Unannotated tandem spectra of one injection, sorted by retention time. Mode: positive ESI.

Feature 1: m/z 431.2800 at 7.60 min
intense (above 40% of base peak): m/z 431.2791
moderate (10-40%): m/z 90.9768,158.9638
faint (below 10%): m/z 311.2970,226.9483

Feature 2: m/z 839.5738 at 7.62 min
intense (above 40% of base peak): m/z 839.5709
faint (below 10%): m/z 226.9506,158.9623,362.9301,200.9530,430.9131

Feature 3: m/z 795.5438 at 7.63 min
intense (above 40% of base peak): m/z 795.5445

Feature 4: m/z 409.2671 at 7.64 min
intense (above 40% of base peak): m/z 409.2689
moderate (10-40%): m/z 90.9759

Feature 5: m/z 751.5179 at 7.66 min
intense (above 40% of base peak): m/z 751.5182

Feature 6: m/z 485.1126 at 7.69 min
intense (above 40% of base peak): m/z 485.1125
faint (below 10%): m/z 128.9514

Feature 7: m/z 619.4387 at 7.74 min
intense (above 40% of base peak): m/z 619.4395
moderate (10-40%): m/z 540.0067
faint (below 10%): m/z 477.9904,558.0160,393.9713,475.9932,455.9871,413.9754,415.9735,331.9525,541.0105,351.9614,457.9861,289.9447,353.9557,290.9258,352.9426,329.9563,333.9511,125.9912,559.0237,478.9993

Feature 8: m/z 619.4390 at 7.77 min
intense (above 40% of base peak): m/z 619.4390,540.0067
moderate (10-40%): m/z 477.9910,558.0173,393.9705
faint (below 10%): m/z 455.9861,475.9935,415.9747,413.9779,331.9526,541.0078,351.9576,457.9833,289.9423,411.9832,269.9340,352.9446,353.9567,290.9269,274.9290,373.9598,395.9681

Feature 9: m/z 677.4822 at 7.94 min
intense (above 40% of base peak): m/z 677.4821
moderate (10-40%): m/z 200.9523,336.9260
faint (below 10%): m/z 158.9655,216.9253,128.9552

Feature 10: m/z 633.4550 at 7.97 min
intense (above 40% of base peak): m/z 633.4527
moderate (10-40%): m/z 226.9530
faint (below 10%): m/z 200.9484,158.9629,353.2711,305.2483

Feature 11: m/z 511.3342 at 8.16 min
intense (above 40% of base peak): m/z 511.3328
faint (below 10%): m/z 283.2562,256.2638

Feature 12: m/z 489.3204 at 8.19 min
intense (above 40% of base peak): m/z 489.3220
faint (below 10%): m/z 90.9765,158.9649,487.3224,216.9217,226.9535

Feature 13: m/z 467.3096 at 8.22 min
intense (above 40% of base peak): m/z 467.3088,467.8090
faint (below 10%): m/z 467.2426

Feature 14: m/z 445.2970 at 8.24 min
intense (above 40% of base peak): m/z 445.2937

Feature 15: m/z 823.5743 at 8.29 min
intense (above 40% of base peak): m/z 823.5747
faint (below 10%): m/z 226.9562,216.9222,437.1845,301.2133

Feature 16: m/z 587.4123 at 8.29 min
intense (above 40% of base peak): m/z 587.4157
faint (below 10%): m/z 558.0107,200.9516

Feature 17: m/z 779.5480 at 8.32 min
intense (above 40% of base peak): m/z 779.5487
faint (below 10%): m/z 226.9519,158.9628,310.9338,437.1890,368.8806,336.9144

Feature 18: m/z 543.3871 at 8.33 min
intense (above 40% of base peak): m/z 543.3875
moderate (10-40%): m/z 200.9514,256.2602
faint (below 10%): m/z 216.9210,540.5269,90.9764,158.9640

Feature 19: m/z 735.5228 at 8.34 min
intense (above 40% of base peak): m/z 735.5231
faint (below 10%): m/z 200.9510,401.2982,216.9221

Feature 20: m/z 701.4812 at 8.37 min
intense (above 40% of base peak): m/z 701.4828
moderate (10-40%): m/z 226.9518
faint (below 10%): m/z 158.9640,242.9393

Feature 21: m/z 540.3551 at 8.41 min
intense (above 40% of base peak): m/z 540.3580,200.9511
faint (below 10%): m/z 158.9604,256.2631,311.2989,90.9796

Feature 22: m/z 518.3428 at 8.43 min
intense (above 40% of base peak): m/z 518.3420
faint (below 10%): m/z 200.9522,128.9532,208.8888

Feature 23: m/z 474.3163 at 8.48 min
intense (above 40% of base peak): m/z 251.0653
moderate (10-40%): m/z 171.0989,363.1929,474.3136,120.9661
faint (below 10%): m/z 252.0682,200.9536,80.9474,64.9790,364.1989,90.9777,153.0899,233.0928

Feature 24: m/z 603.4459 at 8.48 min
intense (above 40% of base peak): m/z 603.4442
moderate (10-40%): m/z 200.9525
faint (below 10%): m/z 216.9233,128.9567

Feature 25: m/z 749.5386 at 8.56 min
intense (above 40% of base peak): m/z 749.5398
faint (below 10%): m/z 216.9204,226.9509,90.9787,218.9207,200.9508,352.8908

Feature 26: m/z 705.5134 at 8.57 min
intense (above 40% of base peak): m/z 705.5120
faint (below 10%): m/z 226.9504,362.9265,200.9548,158.9645,644.0086,174.9514,368.8792,216.9244,703.4772

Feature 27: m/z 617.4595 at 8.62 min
intense (above 40% of base peak): m/z 617.4603
moderate (10-40%): m/z 540.0056,477.9908,558.0188
faint (below 10%): m/z 393.9704,475.9925,455.9858,415.9688,413.9778,331.9551,457.9794,351.9604,329.9562,541.0055,125.9901,311.9452,391.9726,290.9301,395.9652,289.9466,538.0127,206.9700

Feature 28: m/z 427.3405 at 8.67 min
intense (above 40% of base peak): m/z 427.3397
moderate (10-40%): m/z 90.9782
faint (below 10%): m/z 158.9620,184.8875,226.9545

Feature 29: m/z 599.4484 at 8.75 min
intense (above 40% of base peak): m/z 599.4490
moderate (10-40%): m/z 200.9527
faint (below 10%): m/z 596.5986,216.9232,311.2985,312.3256,597.5961,128.9562,597.4344,190.9230

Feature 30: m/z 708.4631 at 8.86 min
intense (above 40% of base peak): m/z 708.4611
faint (below 10%): m/z 226.9493,200.9524,158.9623,174.9498,310.8263

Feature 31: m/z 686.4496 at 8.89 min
intense (above 40% of base peak): m/z 686.4514
faint (below 10%): m/z 216.9246,218.9195,158.9642,226.9528,353.2853,684.9393

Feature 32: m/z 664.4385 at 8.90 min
intense (above 40% of base peak): m/z 664.4373
faint (below 10%): m/z 200.9520,311.2938,226.9523,346.7833,662.9330,336.9193

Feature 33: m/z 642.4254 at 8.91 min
intense (above 40% of base peak): m/z 642.4246
faint (below 10%): m/z 312.2957,200.9489,311.2953,640.4119,640.6107,252.8726,639.4360,158.9645,184.8893

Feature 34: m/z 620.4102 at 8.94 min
intense (above 40% of base peak): m/z 540.0066,620.4099
moderate (10-40%): m/z 477.9908,558.0148,393.9708,475.9940,455.9887,413.9767,331.9535,541.0093
faint (below 10%): m/z 415.9738,289.9422,478.9891,351.9615,290.9294,353.9539,457.9822,291.9405,287.9475,373.9631,395.9681,333.9489

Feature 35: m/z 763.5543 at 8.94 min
intense (above 40% of base peak): m/z 763.5553
faint (below 10%): m/z 226.9517,216.9220,352.8981,200.9527,420.8874,158.9650,362.9257,218.9192,90.9771,336.9253,422.8831,291.9006,310.9409

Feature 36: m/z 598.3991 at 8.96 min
intense (above 40% of base peak): m/z 598.3965
faint (below 10%): m/z 200.9519,190.9233,596.5917,226.9500,158.9649,312.3257,311.2975,326.8938,283.2641,558.0258

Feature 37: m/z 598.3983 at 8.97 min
intense (above 40% of base peak): m/z 598.3980
moderate (10-40%): m/z 200.9509
faint (below 10%): m/z 226.9515,596.5912,311.2957,312.3292,326.8975,312.2975,313.3260,258.9117

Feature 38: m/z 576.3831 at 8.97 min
intense (above 40% of base peak): m/z 576.3848
faint (below 10%): m/z 184.8888,346.7887,573.4203

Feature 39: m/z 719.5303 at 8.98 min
intense (above 40% of base peak): m/z 719.5276
faint (below 10%): m/z 200.9493,174.9524,310.9250,242.9400,378.9084,226.9534,252.8766,446.9051,320.8624,378.8223,264.9256

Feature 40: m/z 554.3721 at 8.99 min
intense (above 40% of base peak): m/z 554.3712
faint (below 10%): m/z 551.6386,216.9223,90.9776,158.9636,226.9497,552.6274,80.9506

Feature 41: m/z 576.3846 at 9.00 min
intense (above 40% of base peak): m/z 576.3815
faint (below 10%): m/z 200.9518,347.7791

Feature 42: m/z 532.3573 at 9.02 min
intense (above 40% of base peak): m/z 532.3585
moderate (10-40%): m/z 200.9517
faint (below 10%): m/z 158.9644,190.9231,64.9783,216.9228,226.9497,90.9785,256.2576

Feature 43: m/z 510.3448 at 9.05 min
intense (above 40% of base peak): m/z 256.2632,283.2626,510.3447
moderate (10-40%): m/z 257.2667,284.2650
faint (below 10%): m/z 184.8914,274.2728,88.0769,228.2322,311.2986,275.2892,102.0916,226.9532,230.2444

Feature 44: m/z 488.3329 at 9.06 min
intense (above 40% of base peak): m/z 488.3300
moderate (10-40%): m/z 216.9241,158.9634,90.9781,226.9489
faint (below 10%): m/z 184.8859,218.9192

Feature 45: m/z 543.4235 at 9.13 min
intense (above 40% of base peak): m/z 543.4228
moderate (10-40%): m/z 200.9521
faint (below 10%): m/z 90.9781,256.2609,158.9639,184.8880,64.9791,252.8789,336.9260,226.9516,284.2958,80.9500,311.2916,206.8931,294.8623,132.9874

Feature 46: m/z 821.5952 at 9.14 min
intense (above 40% of base peak): m/z 821.5966
moderate (10-40%): m/z 226.9519,158.9655
faint (below 10%): m/z 216.9240,200.9488,352.8987,218.9203,354.8897,614.8469

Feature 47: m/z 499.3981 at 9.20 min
intense (above 40% of base peak): m/z 499.3960,158.9632
moderate (10-40%): m/z 226.9521,184.8887,90.9772
faint (below 10%): m/z 252.8753,320.8610

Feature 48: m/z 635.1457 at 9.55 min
intense (above 40% of base peak): m/z 226.9513,158.9633,635.1434
moderate (10-40%): m/z 633.1472,294.8641,362.8550,90.9782,311.2969,226.8795
faint (below 10%): m/z 633.4631,252.8765,216.9167,294.9349,362.9249,283.2701,430.8367,232.9097,312.2971

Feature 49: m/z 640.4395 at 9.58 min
intense (above 40% of base peak): m/z 640.4453,200.9523
moderate (10-40%): m/z 311.2959,283.2642,174.9527,226.9509
faint (below 10%): m/z 216.9235,284.2679,638.1372,310.8318,242.8461,184.8867,90.9769,638.6151,242.9354,313.2926

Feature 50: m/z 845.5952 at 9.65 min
intense (above 40% of base peak): m/z 845.5961
faint (below 10%): m/z 226.9509,200.9518,336.9265,368.8867,158.9625,232.9118,378.9141,436.8756,843.5723,310.9296,90.9772,404.9201,216.9260,504.8690,300.8969,370.8845,320.8597,472.9023,174.9532,514.8910,844.0731

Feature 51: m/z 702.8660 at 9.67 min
intense (above 40% of base peak): m/z 226.9514
moderate (10-40%): m/z 158.9630,200.9526,362.9238,90.9772
faint (below 10%): m/z 226.8766,294.8639,368.8834,430.8397,228.9582,430.9142,291.8989,362.8572,216.9246,242.8544,699.4709,336.9207

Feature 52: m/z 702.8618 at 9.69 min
intense (above 40% of base peak): m/z 226.9514
moderate (10-40%): m/z 158.9634,362.9268
faint (below 10%): m/z 430.9151,90.9768,294.9394,200.9508,362.8543,227.9539,699.4859,430.8428,216.9240,226.8750,669.4656,699.9702

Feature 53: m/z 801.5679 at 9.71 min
intense (above 40% of base peak): m/z 801.5726
moderate (10-40%): m/z 226.9512,200.9509,158.9651,362.9224
faint (below 10%): m/z 336.9335,404.9145,90.9771,216.9210,394.8897,430.9148,472.8962,326.9012,264.9274,135.0037,414.7641,462.8743,362.8482

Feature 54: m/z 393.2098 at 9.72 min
intense (above 40% of base peak): m/z 393.2099
moderate (10-40%): m/z 158.9633
faint (below 10%): m/z 90.9784,226.9553,184.8889

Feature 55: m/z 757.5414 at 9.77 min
intense (above 40% of base peak): m/z 226.9520,216.9218
moderate (10-40%): m/z 757.5494,158.9628,200.9522,352.8963,294.9403
faint (below 10%): m/z 354.8935,420.8853,218.9207,430.9132,284.9054,755.4693,90.9780,336.9245,320.8623,362.9261,488.8789,227.9586

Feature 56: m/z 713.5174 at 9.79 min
intense (above 40% of base peak): m/z 713.5181
faint (below 10%): m/z 200.9520,226.9525,158.9650,216.9244,711.4329,174.9522,710.1699,90.9788,242.9423,446.8121,378.8243,250.8839

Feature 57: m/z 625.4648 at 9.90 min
intense (above 40% of base peak): m/z 622.0278
moderate (10-40%): m/z 623.0298,625.4643,540.0048
faint (below 10%): m/z 477.9876,226.9496,558.0159,216.9217,475.9951,393.9713,541.0089,455.9902,415.9743

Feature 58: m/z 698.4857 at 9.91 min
intense (above 40% of base peak): m/z 226.9512,698.4846
moderate (10-40%): m/z 158.9633,200.9525,362.9242
faint (below 10%): m/z 227.9515,294.9404,294.8646,336.9343,218.9199,216.9231,90.9763,362.8535,310.8371,326.9022,695.4722,174.9523

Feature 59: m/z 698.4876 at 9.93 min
intense (above 40% of base peak): m/z 226.9504,698.4830
moderate (10-40%): m/z 158.9649,200.9530
faint (below 10%): m/z 90.9778,362.9265,430.9134,218.9178,336.9323,216.9194,294.8659,326.8961,294.9349,328.8944,184.8912,352.9171

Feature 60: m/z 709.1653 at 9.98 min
intense (above 40% of base peak): m/z 709.1605,200.9531
moderate (10-40%): m/z 226.9529,707.1686,336.9281,158.9634
faint (below 10%): m/z 232.9102,368.8857,242.9397,174.9531,218.9211,300.9004,140.0699,404.9176,707.4526,310.9303,216.9234,378.8297,310.8294,378.9113

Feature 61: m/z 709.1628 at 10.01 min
intense (above 40% of base peak): m/z 200.9521,709.1630
moderate (10-40%): m/z 336.9273,707.1724,226.9496,158.9643,216.9224,232.9120,368.8881
faint (below 10%): m/z 64.9780,707.4807,174.9541,242.9398,310.9287,252.8732,300.9002,446.8982,378.9140

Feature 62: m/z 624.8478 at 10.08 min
intense (above 40% of base peak): m/z 622.0287
moderate (10-40%): m/z 623.0314,540.0054
faint (below 10%): m/z 477.9885,226.9515,558.0168,216.9223,475.9966,455.9874,158.9637,393.9708

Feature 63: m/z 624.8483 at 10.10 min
intense (above 40% of base peak): m/z 622.0281
moderate (10-40%): m/z 623.0312,540.0052
faint (below 10%): m/z 226.9518,477.9888,558.0157,158.9638,393.9699,216.9223,475.9915

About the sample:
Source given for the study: Marine Sediment
Mass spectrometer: impact
Method: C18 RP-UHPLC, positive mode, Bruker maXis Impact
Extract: 50% methanol
Material: marine reef sediment
Study: SEED Sediment Samples Dec 2018
MassIVE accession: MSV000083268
